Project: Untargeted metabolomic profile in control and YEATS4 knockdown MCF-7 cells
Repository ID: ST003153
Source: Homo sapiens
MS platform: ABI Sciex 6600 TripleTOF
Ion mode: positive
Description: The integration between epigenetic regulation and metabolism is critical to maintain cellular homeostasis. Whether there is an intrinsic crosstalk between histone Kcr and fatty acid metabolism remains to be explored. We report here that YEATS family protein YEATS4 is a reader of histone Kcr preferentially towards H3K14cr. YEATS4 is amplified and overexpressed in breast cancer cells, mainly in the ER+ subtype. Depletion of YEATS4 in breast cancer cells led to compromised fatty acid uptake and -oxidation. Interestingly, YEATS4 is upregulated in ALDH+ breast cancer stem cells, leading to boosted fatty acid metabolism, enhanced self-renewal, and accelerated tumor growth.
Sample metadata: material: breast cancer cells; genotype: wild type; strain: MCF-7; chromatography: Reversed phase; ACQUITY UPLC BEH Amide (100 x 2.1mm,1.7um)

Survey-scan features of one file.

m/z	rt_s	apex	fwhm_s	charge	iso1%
243.052	379	1.8e3	3	-	-
368.157	379	1.5e3	4	-	-
685.231	379	1.5e3	5	-	-
822.452	379	1.5e3	5	-	-
684.229	379	1.5e3	6	-	-
275.121	379	1.5e3	6	-	-
388.199	379	1.5e3	6	-	-
343.136	380	1.6e4	5	1	19
476.181	380	7.1e3	4	-	-
163.065	380	5.8e3	4	-	-
352.068	380	4.6e3	18	-	-
714.396	380	3.8e3	3	-	-
679.378	380	3.8e3	6	-	-
369.226	380	3.4e3	9	-	-
399.160	380	2.8e3	16	-	-
697.118	380	2.4e3	9	-	-
249.119	380	2.0e3	3	-	-
262.060	380	1.9e3	16	-	-
491.203	380	1.5e3	5	-	-
487.314	380	1.5e3	3	-	-
325.125	381	1.5e4	4	-	-
171.083	381	8.0e3	3	-	-
360.165	381	7.4e3	5	-	-
304.125	381	5.9e3	3	-	-
400.735	381	4.8e3	4	-	-
247.104	381	4.4e3	5	-	-
715.242	381	2.8e3	3	-	-
218.133	381	2.4e3	3	-	-
1058.594	381	2.3e3	3	1	86
534.166	381	2.2e3	4	-	-
462.198	381	2.2e3	3	-	-
696.172	381	2.0e3	3	-	-
171.997	381	1.9e3	6	-	-
756.456	381	1.8e3	6	-	-
169.139	381	1.7e3	6	-	-
368.042	381	1.7e3	7	-	-
357.229	381	1.7e3	5	-	-
536.192	381	1.6e3	4	-	-
634.355	381	1.5e3	6	-	-
381.093	381	1.4e4	4	-	-
416.242	381	1.2e4	3	-	-
358.141	381	8.7e3	3	-	-
288.130	381	4.4e3	13	-	-
144.986	381	4.4e3	23	-	-
373.222	381	4.3e3	4	1	26
383.096	381	3.0e3	4	-	-
464.141	381	2.2e3	3	-	-
588.312	381	2.0e3	4	-	-
626.265	381	1.6e3	6	-	-
346.176	381	1.6e3	8	-	-
284.171	382	5.0e3	4	-	-
610.295	382	4.6e3	4	-	-
255.107	382	3.2e3	18	-	-
340.101	382	2.8e3	6	-	-
305.136	382	2.6e3	20	-	-
1021.583	382	2.4e3	3	2	91
98.073	382	2.0e3	14	-	-
166.058	382	1.8e3	26	-	-
250.101	382	1.7e3	8	-	-
302.147	382	1.6e4	4	1	18
276.176	382	1.6e4	4	-	-
385.144	382	5.4e3	15	-	-
357.021	382	4.6e3	3	-	-
324.129	382	3.4e3	5	-	-
101.074	382	2.5e3	11	-	-
405.158	382	2.4e3	4	-	-
323.158	382	2.1e3	4	-	-
90.937	382	1.6e3	24	-	-
459.187	383	9.3e3	3	-	-
474.190	383	8.7e3	3	-	-
475.161	383	4.1e3	3	-	-
152.076	383	1.8e3	22	-	-
266.122	383	1.5e3	6	-	-
272.181	384	7.8e3	5	1	14
116.074	384	4.6e3	24	-	-
144.069	384	4.4e3	3	-	-
437.205	384	4.3e3	3	-	-
304.199	384	3.5e3	3	-	-
387.216	384	1.8e3	4	-	-
355.211	384	1.5e3	5	-	-
235.921	384	4.9e3	22	-	-
132.080	384	3.1e3	16	-	-
443.230	384	2.1e3	4	-	-
951.534	385	3.0e3	3	-	-
951.133	385	2.2e3	3	-	-
367.080	385	1.8e3	20	-	-
542.316	385	1.7e3	4	-	-
399.158	385	1.7e3	5	-	-
275.061	385	1.7e3	3	-	-
174.093	385	1.5e3	28	-	-
252.117	386	1.1e4	4	-	-
347.205	386	6.6e3	3	-	-
348.085	386	3.8e3	6	-	-
433.223	386	3.4e3	3	-	-
378.190	386	2.3e3	4	-	-
128.074	386	2.0e3	24	-	-
536.185	386	1.7e3	8	1	48
201.205	386	4.7e3	3	-	-
103.958	386	4.5e3	23	-	-
62.930	386	2.7e3	23	-	-
296.077	386	2.3e3	17	-	-
457.131	386	1.9e3	8	-	-
198.093	387	7.7e3	8	1	10
431.133	387	7.2e3	3	-	-
393.177	387	3.0e3	3	-	-
636.314	387	1.8e3	3	-	-
1041.982	387	1.5e3	3	-	-
260.182	388	9.3e3	7	1	13
175.124	388	5.4e3	23	-	-
219.105	388	5.0e3	3	-	-
427.156	388	3.8e3	6	-	-
931.489	388	3.0e3	5	1	50
214.066	388	2.8e3	10	-	-
341.194	388	1.9e3	13	-	-
327.021	388	1.9e3	40	-	-
909.506	388	1.7e3	4	1	44
1083.953	388	1.6e3	3	-	-
502.281	388	1.5e3	6	-	-
98.978	388	8.2e3	27	-	-
233.924	388	4.5e3	21	-	-
807.436	388	4.4e3	6	-	-
140.006	388	3.4e3	28	-	-
759.442	388	3.2e3	3	1	42
784.490	388	2.8e3	3	1	56
380.224	388	2.4e3	5	-	-
178.064	388	2.4e3	17	-	-
187.078	388	2.0e3	3	-	-
1083.616	388	1.9e3	3	-	-
314.183	388	1.6e3	12	-	-
163.122	388	1.5e3	6	-	-
387.204	389	5.8e3	3	1	22
563.308	389	2.0e3	3	-	-
888.772	389	1.8e3	3	2	80
545.353	389	1.8e3	12	1	42
300.166	389	1.6e3	17	-	-
227.110	390	7.9e3	4	1	15
198.091	390	7.7e3	14	-	-
220.902	390	5.6e3	24	-	-
222.900	390	5.4e3	22	-	-
862.500	390	1.5e3	4	2	77
285.130	390	6.5e3	4	-	-
256.103	390	6.5e3	6	-	-
473.217	390	3.1e3	4	-	-
235.101	390	2.2e3	4	-	-
511.175	390	2.0e3	4	-	-
270.157	390	1.9e3	13	-	-
567.238	390	1.5e3	3	-	-
551.267	391	5.3e3	4	1	24
531.214	391	3.2e3	3	-	-
323.077	391	1.9e3	5	-	-
291.076	391	1.8e3	26	-	-
937.476	391	1.7e3	6	1	56
697.357	391	1.6e3	7	-	-
670.364	391	1.5e3	4	1	59
274.114	392	5.6e3	4	1	11
634.356	392	4.3e3	9	1	37
513.146	392	3.1e3	3	-	-
267.105	392	3.1e3	4	-	-
131.965	392	2.9e3	25	-	-
347.206	392	2.7e3	3	-	-
241.138	392	2.4e3	4	-	-
105.957	392	2.1e3	23	-	-
215.089	392	1.8e3	3	-	-
516.210	392	1.7e3	3	-	-
681.355	392	1.6e3	4	-	-
276.129	393	1.1e4	5	1	11
399.203	393	1.0e4	4	1	21
536.132	393	4.8e3	4	-	-
378.222	393	3.1e3	3	-	-
1181.073	393	3.1e3	4	2	122
558.116	393	1.9e3	4	-	-
316.163	393	1.1e4	3	1	16
622.305	393	7.9e3	4	-	-
249.117	393	5.2e3	4	-	-
600.323	393	4.0e3	4	-	-
298.111	393	3.2e3	8	-	-
638.280	393	2.3e3	4	-	-
560.296	393	1.9e3	4	-	-
582.271	393	1.9e3	3	-	-
417.225	394	6.7e3	4	-	-
472.294	394	4.7e3	2	-	-
353.949	394	4.2e3	25	-	-
342.179	394	2.6e3	5	-	-
355.947	394	1.9e3	24	-	-
998.594	394	1.5e3	4	1	63
246.165	395	1.4e4	4	-	-
373.093	395	5.7e3	3	-	-
204.093	395	5.5e3	5	-	-
359.170	395	4.1e3	4	1	23
307.091	395	3.7e3	15	-	-
236.651	395	3.5e3	4	-	-
222.061	395	3.2e3	4	-	-
444.263	395	2.9e3	4	-	-
548.297	395	2.4e3	4	2	61
412.717	395	2.2e3	3	-	-
389.067	395	2.0e3	4	-	-
353.107	395	2.0e3	4	-	-
1095.591	395	1.9e3	4	1	63
186.082	395	1.8e3	5	-	-
435.103	395	1.7e3	4	-	-
